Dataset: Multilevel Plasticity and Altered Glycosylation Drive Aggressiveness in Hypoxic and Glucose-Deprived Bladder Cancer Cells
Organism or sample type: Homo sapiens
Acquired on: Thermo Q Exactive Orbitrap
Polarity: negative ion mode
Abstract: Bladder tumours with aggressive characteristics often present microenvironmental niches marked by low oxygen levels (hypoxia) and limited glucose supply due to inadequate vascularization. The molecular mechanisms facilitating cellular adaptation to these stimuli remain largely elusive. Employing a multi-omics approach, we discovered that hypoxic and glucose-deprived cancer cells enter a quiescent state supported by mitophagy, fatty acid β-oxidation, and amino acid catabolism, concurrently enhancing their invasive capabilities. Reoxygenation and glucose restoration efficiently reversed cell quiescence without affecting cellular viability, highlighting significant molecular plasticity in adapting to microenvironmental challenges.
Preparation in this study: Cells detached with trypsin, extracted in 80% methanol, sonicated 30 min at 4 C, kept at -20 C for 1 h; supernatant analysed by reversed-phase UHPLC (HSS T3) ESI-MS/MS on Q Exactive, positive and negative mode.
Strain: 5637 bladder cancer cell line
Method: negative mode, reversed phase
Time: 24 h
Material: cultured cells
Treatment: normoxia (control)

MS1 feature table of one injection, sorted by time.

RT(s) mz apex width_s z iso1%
234 151.1122 1.4e5 7 - -
234 397.8569 1.0e5 154 - -
234 207.9762 7.8e4 38 - -
234 407.7928 7.5e4 22 - -
234 187.8694 6.6e4 17 - -
234 169.8872 6.4e4 9 - -
234 179.0415 6.0e4 17 - -
235 173.1180 3.4e5 8 - -
235 307.9380 8.0e4 63 - -
235 257.9549 7.6e4 10 - -
236 185.1181 4.4e5 8 - -
236 312.8555 2.4e5 203 - -
236 278.8541 1.7e5 258 - -
236 314.8293 1.3e5 224 - -
236 214.8909 9.8e4 10 - -
236 299.8363 8.6e4 10 - -
236 372.9895 5.9e4 16 - -
238 236.0967 3.3e5 7 - -
238 341.8480 1.1e5 157 - -
238 449.8486 8.8e4 48 - -
238 137.0350 8.1e4 33 - -
238 313.8215 7.4e4 10 - -
238 178.9201 7.3e4 25 - -
238 376.8523 5.9e4 12 - -
239 316.8154 8.5e4 52 - -
239 283.8761 8.3e4 85 - -
239 226.9813 8.0e4 33 - -
239 171.0197 7.9e4 16 - -
240 386.8425 4.9e5 265 1 15
240 191.9286 1.8e5 202 - -
240 246.9269 8.7e4 34 - -
240 218.9315 6.9e4 22 - -
242 317.8232 1.3e5 220 - -
242 162.9824 6.2e4 10 - -
243 231.9321 3.1e5 308 - -
243 191.9324 2.8e5 291 - -
243 289.1026 1.6e5 5 - -
243 343.8214 1.4e5 199 - -
243 408.7899 1.1e5 192 - -
243 192.9100 6.7e4 14 - -
244 306.8696 2.4e5 269 - -
244 278.9435 2.0e5 211 - -
244 324.8581 1.9e5 252 - -
244 465.8212 1.9e5 188 - -
244 289.7964 1.7e5 185 - -
246 125.0156 1.6e5 5 - -
248 538.7491 7.8e4 21 - -
249 378.8463 8.5e4 61 - -
251 195.0696 3.6e5 8 - -
251 272.1877 1.5e5 5 - -
251 197.1183 1.3e5 8 - -
251 229.9644 8.2e4 24 - -
251 229.0122 6.5e4 13 - -
251 275.8806 6.2e4 10 - -
252 456.7893 1.8e5 199 - -
252 217.8658 6.6e4 10 - -
253 276.9147 4.7e5 274 - -
253 250.8589 2.5e5 198 - -
253 169.0866 1.3e5 20 - -
253 188.0927 1.3e5 7 - -
253 213.9167 1.2e5 241 - -
253 339.8399 1.2e5 242 - -
253 518.8332 9.4e4 101 - -
253 299.8253 9.2e4 119 - -
253 163.8391 7.3e4 27 - -
255 144.9427 4.6e5 303 - -
255 232.8795 2.3e5 318 - -
255 316.8021 1.9e5 255 - -
255 297.8389 1.9e5 274 - -
255 167.1074 1.8e5 8 - -
255 239.1294 1.1e5 7 - -
255 152.8944 6.4e4 7 - -
255 412.8392 6.4e4 9 - -
256 327.8487 2.5e5 186 - -
256 370.8392 1.4e5 181 - -
256 357.8273 1.2e5 158 - -
256 322.9175 6.6e4 16 - -
256 182.9051 5.9e4 9 - -
257 315.8262 4.1e5 232 - -
257 241.9109 2.1e5 202 - -
257 685.2037 2.0e5 9 - -
257 324.8471 1.5e5 204 - -
257 298.1306 1.4e5 8 - -
257 332.7957 9.0e4 37 - -
257 371.8710 7.4e4 9 - -
257 248.9136 6.5e4 7 - -
257 310.9318 6.0e4 7 - -
259 342.8451 3.3e5 173 - -
259 119.9143 1.8e5 313 - -
259 376.8141 1.4e5 244 - -
259 277.9157 9.0e4 162 - -
259 482.8116 6.4e4 10 - -
259 311.8597 6.3e4 25 - -
260 349.2033 1.6e5 5 - -
260 483.8082 1.5e5 175 - -
260 372.2404 1.4e5 5 - -
260 322.8919 1.1e5 146 - -
260 214.8907 1.0e5 13 - -
260 178.9857 9.6e4 18 - -
260 324.8799 8.7e4 115 - -
